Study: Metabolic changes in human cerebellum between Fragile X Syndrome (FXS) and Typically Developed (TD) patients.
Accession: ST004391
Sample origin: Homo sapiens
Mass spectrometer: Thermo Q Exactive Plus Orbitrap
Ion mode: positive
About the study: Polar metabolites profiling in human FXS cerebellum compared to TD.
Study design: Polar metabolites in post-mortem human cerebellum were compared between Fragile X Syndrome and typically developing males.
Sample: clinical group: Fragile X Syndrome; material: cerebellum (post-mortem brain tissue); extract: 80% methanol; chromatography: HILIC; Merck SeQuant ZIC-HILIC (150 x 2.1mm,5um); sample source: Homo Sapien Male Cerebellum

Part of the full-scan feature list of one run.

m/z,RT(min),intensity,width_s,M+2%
171.142,3.49,3.2e4,70,-
610.577,3.49,1.9e4,9,-
128.082,3.52,1.4e5,15,-
126.066,3.52,3.1e4,45,-
96.064,3.52,2.9e4,48,-
103.087,3.52,2.7e4,101,-
236.073,3.52,2.4e4,23,-
370.233,3.52,2.3e4,34,-
195.088,3.52,2.0e4,31,-
510.436,3.52,1.9e4,16,-
157.167,3.52,1.6e4,12,-
233.149,3.54,8.7e4,37,-
124.087,3.54,4.6e4,7,-
113.103,3.54,3.8e4,83,-
113.111,3.54,2.9e4,10,-
392.287,3.54,2.8e4,60,-
753.518,3.54,2.7e4,69,-
176.038,3.54,2.2e4,12,-
201.976,3.54,2.2e4,31,-
758.220,3.54,1.9e4,47,-
253.128,3.57,1.5e5,35,-
150.058,3.57,3.5e4,44,-
252.048,3.57,2.9e4,72,-
193.095,3.57,2.4e4,26,-
417.314,3.57,2.4e4,42,-
212.118,3.57,2.3e4,7,-
138.055,3.57,2.1e4,16,-
212.109,3.57,2.1e4,18,-
116.071,3.59,1.1e5,15,-
298.186,3.59,2.7e4,29,-
230.175,3.59,2.7e4,60,-
126.991,3.59,2.5e4,134,-
285.334,3.59,2.3e4,10,-
120.066,3.59,2.0e4,12,-
163.123,3.59,1.8e4,13,-
363.223,3.62,3.3e4,32,-
437.345,3.62,2.0e4,13,-
176.143,3.62,1.7e4,26,-
300.202,3.62,1.7e4,10,-
124.087,3.64,4.9e4,10,-
129.066,3.64,2.6e4,20,-
522.597,3.64,2.3e4,16,-
130.106,3.64,2.3e4,75,-
433.254,3.64,2.0e4,21,-
227.175,3.64,1.7e4,12,-
255.195,3.64,1.5e4,10,-
112.089,3.64,1.5e4,16,-
121.040,3.67,6.4e4,21,-
244.154,3.67,3.4e4,25,-
91.095,3.67,2.9e4,94,-
151.061,3.69,1.5e5,13,-
286.103,3.69,2.7e4,13,-
316.175,3.69,2.1e4,21,-
212.033,3.69,1.8e4,10,-
164.136,3.69,1.8e4,10,-
144.927,3.71,5.1e4,135,-
253.118,3.71,3.5e4,38,-
134.081,3.71,2.5e4,10,-
307.997,3.71,2.4e4,18,-
200.165,3.71,2.0e4,28,-
212.087,3.74,7.3e4,19,-
908.862,3.74,3.4e4,35,-
158.992,3.74,2.6e4,22,-
150.091,3.74,2.5e4,28,-
152.107,3.74,2.3e4,35,-
246.134,3.74,1.9e4,18,-
123.079,3.74,1.6e4,12,-
154.061,3.76,4.8e4,19,-
84.064,3.76,2.3e4,47,-
140.082,3.76,2.0e4,23,-
283.165,3.76,2.0e4,19,-
444.332,3.76,1.9e4,10,-
126.055,3.76,1.6e4,10,-
107.967,3.79,3.3e4,110,-
134.063,3.79,2.9e4,79,-
79.042,3.79,2.8e4,88,-
880.831,3.79,2.6e4,81,-
117.066,3.79,2.4e4,54,-
229.155,3.81,2.0e5,40,-
124.087,3.81,4.3e4,7,-
226.128,3.81,2.7e4,23,-
206.083,3.81,2.6e4,35,-
197.165,3.81,1.6e4,13,-
304.300,3.84,2.5e4,101,-
201.160,3.84,2.4e4,23,-
188.107,3.84,2.2e4,12,-
87.056,3.84,2.1e4,20,-
124.039,3.84,2.0e4,18,-
142.086,3.86,1.1e5,21,-
215.154,3.86,7.2e4,23,-
377.145,3.86,4.2e4,19,-
206.025,3.86,3.3e4,15,-
194.154,3.86,2.4e4,23,-
141.102,3.86,2.4e4,13,-
216.123,3.86,2.3e4,66,-
186.196,3.86,2.3e4,50,-
119.126,3.86,1.9e4,13,-
168.065,3.89,5.2e4,13,-
150.055,3.89,3.8e4,18,-
122.077,3.89,2.4e4,22,-
377.229,3.89,2.2e4,32,-
294.145,3.89,2.1e4,32,-
126.103,3.91,2.3e4,23,-
104.037,3.91,1.8e4,15,-
181.122,3.91,1.6e4,13,-
209.069,3.91,1.6e4,12,-
240.102,3.93,4.0e4,16,-
182.190,3.93,2.6e4,9,-
332.331,3.93,2.2e4,29,-
124.087,3.96,5.6e4,22,-
283.104,3.96,4.1e4,16,-
520.313,3.96,3.1e4,76,-
180.088,3.96,2.8e4,18,-
162.907,3.96,2.7e4,67,-
544.457,3.96,2.4e4,56,-
285.334,3.96,2.1e4,9,-
212.110,3.96,1.9e4,12,-
438.379,3.96,1.6e4,9,-
312.130,3.98,9.5e4,18,-
242.113,3.98,3.1e4,15,-
160.901,3.98,3.1e4,123,-
153.139,3.98,2.5e4,54,-
684.202,3.98,2.3e4,35,-
173.165,3.98,1.9e4,13,-
300.202,3.98,1.9e4,13,-
209.102,4.01,1.3e5,26,-
254.160,4.01,3.3e4,19,-
192.138,4.01,2.5e4,22,-
212.118,4.01,2.3e4,20,-
223.119,4.01,1.9e4,10,-
75.056,4.01,1.9e4,12,-
79.022,4.01,1.7e4,20,-
189.123,4.03,2.3e5,32,-
150.113,4.03,1.4e5,20,-
113.112,4.03,3.1e4,10,-
211.200,4.03,2.3e4,59,-
245.149,4.03,2.1e4,19,-
187.096,4.03,1.6e4,12,-
131.082,4.03,1.5e4,10,-
119.086,4.06,1.3e5,47,-
88.073,4.06,4.5e4,111,-
344.227,4.06,3.4e4,41,-
908.862,4.06,2.5e4,9,-
188.092,4.06,2.3e4,37,-
166.097,4.06,2.2e4,13,-
316.175,4.06,2.0e4,21,-
180.138,4.06,1.8e4,18,-
423.260,4.08,3.9e4,50,-
236.092,4.08,3.3e4,13,-
134.081,4.08,2.6e4,15,-
556.441,4.08,2.6e4,38,-
250.927,4.08,2.2e4,15,-
280.129,4.08,2.2e4,23,-
123.079,4.08,1.8e4,6,-
201.123,4.08,1.8e4,16,-
392.287,4.10,2.8e4,45,-
388.253,4.10,2.1e4,23,-
227.175,4.10,2.1e4,28,-
669.621,4.10,1.9e4,12,-
158.093,4.10,1.8e4,16,-
127.073,4.10,1.8e4,9,-
269.161,4.13,7.2e4,25,-
479.191,4.13,2.7e4,15,-
200.128,4.13,2.3e4,25,-
276.180,4.13,2.0e4,21,-
168.102,4.13,2.0e4,48,-
170.154,4.13,1.8e4,9,-
137.046,4.18,2.2e5,13,-
169.097,4.18,5.0e4,18,-
117.139,4.18,3.8e4,22,-
880.830,4.18,2.0e4,16,-
283.165,4.18,1.9e4,15,-
296.135,4.20,1.2e5,13,-
176.038,4.20,3.8e4,16,-
504.265,4.20,3.7e4,18,-
302.171,4.20,3.3e4,12,-
171.142,4.20,2.7e4,32,-
209.165,4.20,2.2e4,9,-
444.332,4.20,1.6e4,19,-
160.043,4.23,5.7e4,19,-
125.082,4.23,3.4e4,170,-
289.139,4.23,2.7e4,25,-
126.103,4.23,2.4e4,25,-
286.212,4.23,2.1e4,9,-
240.142,4.23,2.1e4,29,-
96.064,4.23,2.1e4,25,-
610.184,4.23,2.1e4,10,-
84.064,4.23,2.0e4,26,-
176.092,4.25,2.5e4,22,-
164.136,4.25,2.4e4,15,-
148.043,4.28,8.8e4,15,-
201.160,4.28,2.5e4,9,-
112.100,4.28,2.1e4,9,-
182.118,4.28,1.6e4,15,-
219.134,4.30,1.7e5,28,-
191.048,4.30,5.9e4,16,-
258.110,4.30,3.7e4,16,-
212.081,4.30,3.7e4,69,-
74.099,4.30,3.6e4,16,-
150.027,4.30,3.3e4,60,-
